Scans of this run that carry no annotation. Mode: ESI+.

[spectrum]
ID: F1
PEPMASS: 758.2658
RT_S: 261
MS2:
450.1543:100
451.1587:24
758.2714:12
136.0757:12
452.1639:7
614.1947:6
479.1932:6
207.0612:5
283.1277:5
612.2074:5
506.1214:5
153.0178:5
359.1648:5
672.3640:5
655.3306:5
234.1223:5
289.0564:4
299.1965:4

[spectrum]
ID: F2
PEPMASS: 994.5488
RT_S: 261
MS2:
768.3773:100
769.3793:39
671.3281:19
994.5406:17
770.3903:14
227.1752:7
672.3269:7
574.2700:6
324.2271:5
508.2382:4
769.5281:4
379.1864:4
768.5233:4
421.2843:3
575.2828:3
393.2791:3
750.3401:3
411.1898:3

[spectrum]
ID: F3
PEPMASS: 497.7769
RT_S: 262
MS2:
199.1776:100
243.1304:89
197.1262:64
411.1854:63
177.0561:45
282.1445:45
314.1398:44
110.0713:41
195.1119:38
286.1366:37
132.1031:36
185.0910:32
217.0809:32
262.1208:32
296.1230:32
167.1191:31
393.1781:30
346.1171:29

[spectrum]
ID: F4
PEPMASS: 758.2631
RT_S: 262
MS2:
450.1536:100
136.0743:83
451.1542:39
234.1245:32
120.0619:28
217.0923:21
282.1658:19
263.1270:18
265.1165:18
758.2737:18
283.1255:17
393.6917:15
229.1512:15
452.1656:15
525.2294:14
284.1306:14
216.0966:14
559.2308:14

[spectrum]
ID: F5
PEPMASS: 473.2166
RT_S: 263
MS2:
161.0591:100
427.2097:61
263.1435:56
237.1218:47
201.1250:46
321.1860:43
149.0577:41
307.1646:39
367.1891:39
235.1170:37
331.1672:37
295.1378:37
111.0823:36
341.1648:35
149.0959:35
161.0934:35
215.1102:34
95.0129:34

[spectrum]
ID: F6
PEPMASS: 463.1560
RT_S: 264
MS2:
463.1575:100
283.0955:40
110.0728:15
120.0787:14
301.1086:11
147.0390:10
203.0500:9
207.1181:8
222.1145:8
276.1107:8
233.0995:8
166.0904:8
362.1749:7
281.7276:7
237.1410:7
292.1517:7
154.0898:7
284.1100:7

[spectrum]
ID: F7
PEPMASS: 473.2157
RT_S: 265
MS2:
161.0594:100
321.1851:34
427.2072:32
162.0645:28
237.1268:28
147.0816:26
171.1142:26
188.0781:26
163.1084:26
147.0434:26
120.0826:25
369.2033:25
107.0816:24
473.2142:23
183.1150:23
110.0693:22
187.0738:22
307.1674:21

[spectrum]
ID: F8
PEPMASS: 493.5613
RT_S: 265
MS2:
136.0737:100
110.0709:63
235.1164:47
120.0800:45
237.1230:33
192.1028:32
225.0986:23
382.1517:23
174.0907:22
207.1254:21
212.1151:19
162.0993:17
195.0887:17
166.0585:17
400.1658:16
257.1445:16
201.1239:15
156.0726:15

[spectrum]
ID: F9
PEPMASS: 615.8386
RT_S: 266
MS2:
303.0853:100
304.0878:90
229.1535:79
305.0928:78
159.0752:25
153.0166:25
226.1533:24
178.0569:21
268.1248:20
157.0977:18
493.2883:13
230.1598:12
131.0814:12
177.0554:12
345.0995:12
313.1855:12
154.0212:12
325.2195:12

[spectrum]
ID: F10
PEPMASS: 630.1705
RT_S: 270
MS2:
303.0852:100
331.0981:19
304.0904:18
153.0167:17
395.0617:16
377.0574:14
476.1095:13
177.0541:11
419.0629:11
503.0869:10
359.0421:8
195.0293:8
483.1115:7
317.0660:7
431.1313:7
306.0952:6
263.0583:6
257.0317:6

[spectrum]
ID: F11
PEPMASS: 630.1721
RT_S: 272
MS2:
303.0838:100
325.0699:38
304.0896:34
331.0999:32
177.0493:32
476.1141:27
377.0522:27
153.0179:24
503.0727:22
483.1045:21
158.9951:20
136.0765:19
485.1094:18
419.0644:18
239.1196:17
359.0340:17
521.1042:17
227.1041:16

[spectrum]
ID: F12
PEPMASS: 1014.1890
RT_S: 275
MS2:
861.3875:100
861.6311:92
861.8817:64
861.1407:60
860.8712:48
861.9502:32
843.9101:26
862.3530:26
843.6329:22
204.0876:20
136.0735:17
159.0896:17
862.1301:17
724.5773:16
966.8203:16
591.9067:16
844.1642:15
860.1210:15

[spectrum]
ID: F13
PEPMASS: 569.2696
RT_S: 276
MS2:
110.0708:100
237.1229:100
136.0752:55
235.1192:49
120.0789:31
282.1161:29
567.2905:23
192.1004:23
219.1115:22
400.1738:19
198.0871:18
238.1261:18
432.1949:17
369.1626:17
382.1826:17
155.0861:16
264.1136:16
467.2320:16

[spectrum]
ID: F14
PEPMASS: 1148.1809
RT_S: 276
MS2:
1148.1738:100
1124.8083:35
1142.1908:30
1142.1642:29
1141.8500:27
1143.1757:26
1133.8384:24
1133.1417:23
1142.5278:22
1141.5118:21
1142.8446:20
1136.1499:20
1143.8478:19
441.2109:19
609.1350:18
1005.9357:18
1145.9497:18
109.0280:17

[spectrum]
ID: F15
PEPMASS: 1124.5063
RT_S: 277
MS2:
1124.4896:100
1118.4958:47
1110.5001:38
1118.8092:30
1119.5221:21
1113.1608:17
1110.1986:16
1118.8568:16
1096.1534:15
1109.8268:15
1075.4626:14
1098.6099:13
1087.5232:13
1110.1484:13
1104.4863:13
1109.1426:13
181.1085:12
1120.1443:12

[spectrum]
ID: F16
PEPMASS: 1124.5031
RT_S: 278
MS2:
1124.5020:100
1110.1326:44
168.0665:39
1118.8184:27
1119.1859:25
1118.4927:23
204.0858:23
1119.4796:18
1113.5201:18
476.1861:17
641.1286:17
1109.6733:17
1095.8314:17
1100.4727:16
1113.1433:16
1109.4656:16
843.6129:15
1103.8464:15

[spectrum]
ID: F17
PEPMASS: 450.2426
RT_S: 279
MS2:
450.2434:100
430.3260:30
120.0790:30
177.1090:27
447.7331:27
447.2470:22
448.3315:21
110.0695:21
301.1604:21
209.0277:19
318.2421:19
387.1222:19
259.2025:18
278.1524:18
209.0936:16
262.1389:16
302.1498:16
100.0789:16

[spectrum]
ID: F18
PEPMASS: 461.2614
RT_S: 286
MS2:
218.1171:100
459.2272:83
230.1170:35
208.0758:30
158.0892:28
265.1352:28
441.2192:28
205.1073:25
132.0950:24
144.0771:23
172.1092:22
181.0995:21
105.0670:21
442.2197:20
219.1201:20
207.1321:19
185.1133:18
301.1734:18

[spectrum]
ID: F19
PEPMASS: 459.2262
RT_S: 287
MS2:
459.2289:100
218.1154:80
441.2118:34
188.1389:31
187.0969:24
265.1320:23
347.1734:22
187.1328:19
232.1273:18
230.1130:17
442.2281:17
171.1076:17
395.2151:16
457.2291:15
283.1452:15
159.1073:14
208.0773:14
214.1220:14

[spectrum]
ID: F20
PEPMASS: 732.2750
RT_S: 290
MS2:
555.2212:100
511.2295:49
545.2031:31
477.1938:28
503.2012:28
467.1747:25
203.0495:23
691.2870:23
556.2143:22
493.2197:20
451.2047:19
175.0804:19
161.0608:19
367.2041:19
136.0719:17
359.1853:17
571.1944:16
573.2241:16

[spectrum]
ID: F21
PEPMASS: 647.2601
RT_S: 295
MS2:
471.2286:100
647.2595:34
472.2312:27
187.1083:8
120.0817:8
238.0855:8
205.1070:6
299.1339:6
425.2249:6
473.2387:6
129.1047:6
219.1187:5
199.1415:5
159.0901:5
190.0902:5
242.1236:5
453.2196:5
159.0291:5

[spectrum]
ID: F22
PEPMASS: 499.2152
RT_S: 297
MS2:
499.2141:100
437.2173:35
159.0892:23
439.1906:17
171.1121:16
120.0792:12
229.1519:11
356.1166:11
355.1671:11
241.1371:11
370.3539:11
394.1601:10
344.1730:10
273.0509:10
310.7796:10
438.2134:10
248.1400:10
397.1910:10

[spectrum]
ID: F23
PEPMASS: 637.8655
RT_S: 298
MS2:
227.1756:100
199.1816:66
326.2415:36
136.0737:18
171.1472:17
199.1422:16
228.1786:15
256.1438:14
327.2450:14
185.1628:14
175.1179:13
344.1811:13
590.3127:13
159.0926:12
263.1367:12
284.1353:11
226.1204:11
200.1810:11

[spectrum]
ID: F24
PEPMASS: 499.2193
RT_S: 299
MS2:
499.2127:100
159.0896:16
437.2156:15
110.0732:15
129.1021:14
329.0880:13
355.1856:12
440.1884:12
439.1893:11
319.1515:11
299.1388:10
307.6791:10
187.0838:10
255.0780:10
249.2292:9
136.0734:9
233.2301:9
350.8446:9

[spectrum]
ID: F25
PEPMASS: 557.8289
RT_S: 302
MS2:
133.0854:100
245.1212:74
263.1418:73
319.1259:73
281.0942:72
165.0932:71
177.1097:69
205.0921:68
120.0793:67
253.0959:58
144.0823:57
187.1405:55
107.0905:51
185.0920:49
196.0769:48
336.0990:48
201.1233:47
474.6738:47

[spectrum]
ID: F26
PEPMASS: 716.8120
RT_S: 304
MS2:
302.1341:100
213.0859:35
185.0975:23
267.1500:22
403.1856:19
424.1908:19
120.0793:18
205.0828:17
349.1797:16
295.1394:15
393.2138:15
277.1193:15
129.0979:14
250.1290:14
397.1888:13
506.7287:13
249.1287:13
257.0945:13

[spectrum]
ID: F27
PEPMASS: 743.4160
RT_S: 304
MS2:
185.1653:100
434.1599:66
227.1002:63
232.1291:47
120.0795:38
305.1579:36
501.2737:35
199.1090:35
129.1015:35
137.0586:31
483.2866:30
585.2947:30
186.1258:29
740.3878:28
547.2877:26
213.1604:26
384.1932:26
141.0582:26

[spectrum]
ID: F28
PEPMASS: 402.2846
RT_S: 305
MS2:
229.0846:100
151.0386:72
402.2846:26
105.0335:14
152.0413:7
113.0962:7
144.0995:6
149.0124:5
252.1718:4
139.0846:4
233.0660:4
119.0922:4
110.0744:4
275.1338:4
135.0814:4
183.1175:4
193.1002:4
99.0851:4

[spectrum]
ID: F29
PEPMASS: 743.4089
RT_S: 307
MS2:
434.1583:100
743.4019:66
740.4081:30
276.1382:27
435.1611:25
185.1639:23
741.3985:23
195.0720:21
227.1062:21
550.6089:20
213.1610:20
230.1198:20
186.1174:20
211.1077:20
481.2637:20
205.0875:19
169.0743:19
525.2640:18

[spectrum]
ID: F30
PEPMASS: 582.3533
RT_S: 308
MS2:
133.0866:100
124.0810:40
177.1104:39
102.0676:36
181.0601:35
155.1008:26
129.1056:23
497.2941:23
153.0870:22
159.0871:22
134.0908:21
329.0659:21
120.0826:20
185.0430:20
420.1391:20
293.1544:19
237.1285:19
393.1819:17

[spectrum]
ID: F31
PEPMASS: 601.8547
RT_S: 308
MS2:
229.1545:100
144.0754:85
133.0867:80
185.0906:75
177.1087:68
120.0763:67
157.1321:65
209.1589:57
301.1487:52
241.1297:52
200.1394:51
218.0958:50
460.2258:50
323.2121:49
226.1536:49
266.1469:49
247.0384:48
314.1921:47

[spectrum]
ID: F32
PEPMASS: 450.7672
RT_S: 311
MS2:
187.1082:100
144.0770:31
169.0965:30
112.0867:27
159.0879:27
188.1047:24
120.0790:21
185.1628:21
323.2185:19
369.2594:18
189.0686:18
370.2761:15
130.0615:15
231.1823:15
361.1994:15
157.1067:14
105.0732:14
315.0655:14

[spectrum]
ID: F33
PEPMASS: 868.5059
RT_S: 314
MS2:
868.5072:100

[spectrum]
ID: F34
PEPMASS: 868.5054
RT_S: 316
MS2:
868.5067:100

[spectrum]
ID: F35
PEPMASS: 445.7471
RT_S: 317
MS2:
398.3398:100
445.7460:86
399.3401:28
287.1013:10
380.3211:7
136.0713:7
300.1492:7
129.0551:7
299.1410:7
197.0900:7
372.7133:7
315.0764:6
271.1327:6
156.0790:6
263.1150:6
400.3410:5
352.1550:5
305.1113:5

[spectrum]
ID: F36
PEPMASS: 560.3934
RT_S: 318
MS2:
560.3937:100
127.0376:1
263.1391:1
120.0835:1
273.0616:1
398.3393:1
145.0465:1
376.6846:1
432.2177:1
231.0513:1
97.0287:1

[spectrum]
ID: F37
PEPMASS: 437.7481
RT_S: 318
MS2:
437.7477:100
398.3390:95
399.3440:55
360.2775:49
98.0961:40
251.0746:33
299.1327:31
258.1474:28
287.0997:28
227.0034:27
111.0798:27
324.1949:27
330.1489:27
97.0321:26
178.1142:25
314.0292:25
423.2231:25
356.1513:24

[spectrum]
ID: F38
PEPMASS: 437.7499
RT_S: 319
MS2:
437.7516:100
398.3404:72
399.3390:52
272.1022:42
355.2140:39
175.1161:38
220.1497:34
167.0925:30
237.0980:29
264.1573:29
380.3412:29
124.0827:29
146.0981:29
299.1412:29
360.7953:28
187.0739:28
153.0281:27
244.9982:27

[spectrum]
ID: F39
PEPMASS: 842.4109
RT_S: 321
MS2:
217.1177:100
251.1229:45
279.1155:45
626.3042:25
392.2003:23
461.2193:23
495.2025:19
120.0796:19
330.1802:18
364.1860:17
366.1448:16
608.2894:16
348.1399:13
218.1198:13
261.1624:13
462.2162:11
235.1111:10
393.1963:10

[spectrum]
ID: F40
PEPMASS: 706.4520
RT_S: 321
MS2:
706.4499:100
133.0876:13
136.0746:11
159.0925:10
201.1231:9
143.1158:9
263.1085:8
352.1861:8
480.8342:8
245.1290:7
355.1467:7
247.1623:7
379.1188:7
408.2843:7
101.0676:7
663.0967:7
255.1033:7
326.2526:7

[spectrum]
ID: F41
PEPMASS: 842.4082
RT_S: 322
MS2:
217.1181:100
279.1147:89
251.1231:64
461.2124:53
580.2932:39
330.1780:38
392.2021:32
120.0825:30
206.1028:28
280.1254:26
608.2877:23
364.1860:23
626.2936:23
348.1342:22
331.1845:22
462.2179:21
479.2377:20
494.2482:20

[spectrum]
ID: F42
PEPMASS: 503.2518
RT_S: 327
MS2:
503.2506:100
429.2157:34
184.1138:28
177.1100:18
245.1401:17
187.1093:16
172.1130:16
240.1212:15
187.1358:14
174.0746:14
133.0847:14
411.1907:13
430.2224:12
144.0859:12
258.1480:12
361.1089:11
479.2433:11
156.0767:11

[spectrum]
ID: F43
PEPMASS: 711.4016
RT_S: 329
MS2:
227.1746:100
199.1794:64
326.2435:37
171.1478:20
228.1771:19
200.1797:17
136.0751:14
425.3142:11
284.1412:11
327.2429:11
199.1400:10
312.2214:10
362.2122:10
417.7104:10
551.2969:9
256.1434:9
405.1102:8
499.2543:8

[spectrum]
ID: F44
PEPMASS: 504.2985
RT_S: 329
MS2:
144.0774:100
133.0860:77
177.1129:59
166.0861:57
429.2229:48
131.0669:44
139.1128:41
430.2122:39
301.1526:34
231.1203:33
276.2198:33
184.1079:30
245.1354:30
459.1558:30
172.1120:29
434.2205:29
155.0878:28
239.1121:28

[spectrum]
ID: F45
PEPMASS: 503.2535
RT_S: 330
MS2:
503.2532:100
133.0851:34
177.1072:30
155.0982:18
429.2114:17
287.1334:16
199.0903:14
270.1213:13
165.0868:13
187.1356:13
288.1497:13
258.1496:12
124.0917:11
182.0621:10
246.1853:10
313.1107:10
205.1632:10
230.1199:10

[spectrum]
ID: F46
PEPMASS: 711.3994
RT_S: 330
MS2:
227.1752:100
199.1796:44
326.2438:40
228.1792:27
213.1543:19
171.1493:17
284.1425:13
312.2296:13
327.2497:13
263.1354:12
261.1265:11
136.0747:11
385.1862:11
447.2928:9
376.2236:9
417.7152:9
499.2497:9
425.3087:8

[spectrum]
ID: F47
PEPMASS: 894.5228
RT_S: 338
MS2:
894.5204:100
486.2628:9
187.1415:8
136.0735:7
371.1918:7
298.0383:7
417.1208:6
144.0844:6
534.3036:6
140.1226:6
145.1074:6
528.6168:6
387.1560:6
167.1387:6
311.1438:6
178.0558:6
705.1522:6
129.1024:5

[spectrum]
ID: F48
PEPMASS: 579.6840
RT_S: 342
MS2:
133.0854:100
177.1110:55
124.0791:54
102.0664:43
155.1024:41
419.1371:30
144.0761:25
146.0942:21
299.1424:20
182.0297:16
152.0535:16
331.2042:15
319.2000:15
131.0636:15
279.2473:14
560.4158:14
203.0700:14
417.2209:14

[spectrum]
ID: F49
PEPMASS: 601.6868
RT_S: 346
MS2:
425.2219:100
379.2228:40
181.0628:33
407.2014:28
155.0947:27
426.2189:27
133.0824:26
263.1341:26
187.1347:26
120.0791:25
287.1278:25
205.1145:24
187.0926:22
301.1242:22
467.2292:21
343.2004:20
437.2325:20
335.2099:20

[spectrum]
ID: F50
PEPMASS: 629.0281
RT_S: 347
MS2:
133.0846:100
177.1117:56
144.0764:49
102.0671:38
412.2899:37
221.1362:33
155.0940:32
124.0801:30
158.0791:22
166.0901:21
287.1339:21
569.3122:19
326.1027:18
613.3300:18
319.2347:18
309.1801:18
345.1848:17
413.2801:16

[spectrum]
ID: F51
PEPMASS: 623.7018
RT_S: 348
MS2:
622.0211:100
539.9992:13
558.0112:5
477.9823:5
393.9669:4
475.9849:4
455.9812:3
413.9733:3
331.9466:3
415.9676:3
133.0830:3
541.0010:3

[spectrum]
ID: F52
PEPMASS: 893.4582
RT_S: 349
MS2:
227.1704:100
326.2343:63
199.1765:34
425.3003:30
426.3026:20
213.1562:20
327.2392:17
228.1713:16
136.0729:13
588.3582:13
489.2996:12
312.2230:12
217.0791:11
302.1515:11
560.3705:10
171.1427:10
444.2711:10
590.2612:10

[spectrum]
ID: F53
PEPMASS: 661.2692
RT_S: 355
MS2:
485.2392:100
661.2717:49
486.2447:35
224.0711:10
487.2532:6
197.1263:6
130.0683:5
215.1388:5
188.1341:5
457.2021:5
201.1203:4
488.3010:4
78.1086:4
126.0584:4
299.1452:4
233.1402:4
485.3121:4
419.1703:4

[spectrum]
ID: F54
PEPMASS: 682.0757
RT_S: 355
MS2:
133.0858:100
124.0785:45
177.1111:36
102.0680:34
504.2604:31
221.1418:31
622.0225:25
166.0888:24
484.2362:21
259.0860:20
120.0786:20
518.2206:20
124.1221:18
190.0948:18
364.1770:18
146.0939:18
144.0779:18
306.1453:17

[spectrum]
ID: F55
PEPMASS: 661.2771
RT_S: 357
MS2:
485.2393:100
488.2985:43
661.2755:42
486.2448:31
412.2847:16
504.2708:13
489.2943:13
520.2592:11
413.2820:10
448.1183:8
488.4058:8
337.2576:8
486.4467:7
235.1066:7
440.1966:7
145.0307:7
132.1087:7
338.2440:7

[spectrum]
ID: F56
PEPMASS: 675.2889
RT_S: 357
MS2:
499.2574:100
675.2895:39
500.2599:29
246.1454:10
238.0891:6
501.2606:5
233.1374:5
136.0788:3
471.2209:3
165.0889:3
453.2180:3
425.2244:3
137.0580:2
502.2666:2
188.1433:2
295.1607:2

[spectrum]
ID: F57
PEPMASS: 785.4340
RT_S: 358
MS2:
227.1740:100
199.1808:77
326.2411:75
228.1792:23
425.3118:18
327.2487:18
491.2542:16
277.1561:15
312.2273:15
263.1359:15
281.2212:14
200.1808:14
171.1468:13
199.1445:12
491.7498:12
390.2371:12
213.1612:12
475.2899:11

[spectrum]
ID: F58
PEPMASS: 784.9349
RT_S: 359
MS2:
227.1735:100
326.2409:61
199.1788:53
171.1446:25
425.3090:21
228.1755:17
376.2175:16
588.3774:16
491.2468:16
199.1399:14
327.2474:13
345.2108:12
369.1783:11
362.2048:11
397.3170:11
136.0758:11
263.1342:11
200.1808:10

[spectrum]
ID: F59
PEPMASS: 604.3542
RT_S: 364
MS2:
177.1111:100
133.0849:87
166.0895:53
146.0947:39
393.2110:37
188.1041:35
124.0817:31
221.1349:28
303.1357:24
232.1308:23
152.0597:22
144.0796:21
204.0679:20
299.1385:20
146.0680:20
102.0684:19
134.0939:19
233.0740:18

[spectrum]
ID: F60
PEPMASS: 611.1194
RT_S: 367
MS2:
133.0862:100
177.1136:75
102.0678:61
124.0791:55
221.1335:47
155.1003:34
144.0778:27
146.0932:27
481.2664:18
138.0340:16
166.0960:16
394.2164:14
168.1052:14
287.1358:13
265.1420:13
299.1302:13
601.3158:12
493.2794:12

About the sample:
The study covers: Homo sapiens, Rattus norvegicus
Instrument: maXis
Preparation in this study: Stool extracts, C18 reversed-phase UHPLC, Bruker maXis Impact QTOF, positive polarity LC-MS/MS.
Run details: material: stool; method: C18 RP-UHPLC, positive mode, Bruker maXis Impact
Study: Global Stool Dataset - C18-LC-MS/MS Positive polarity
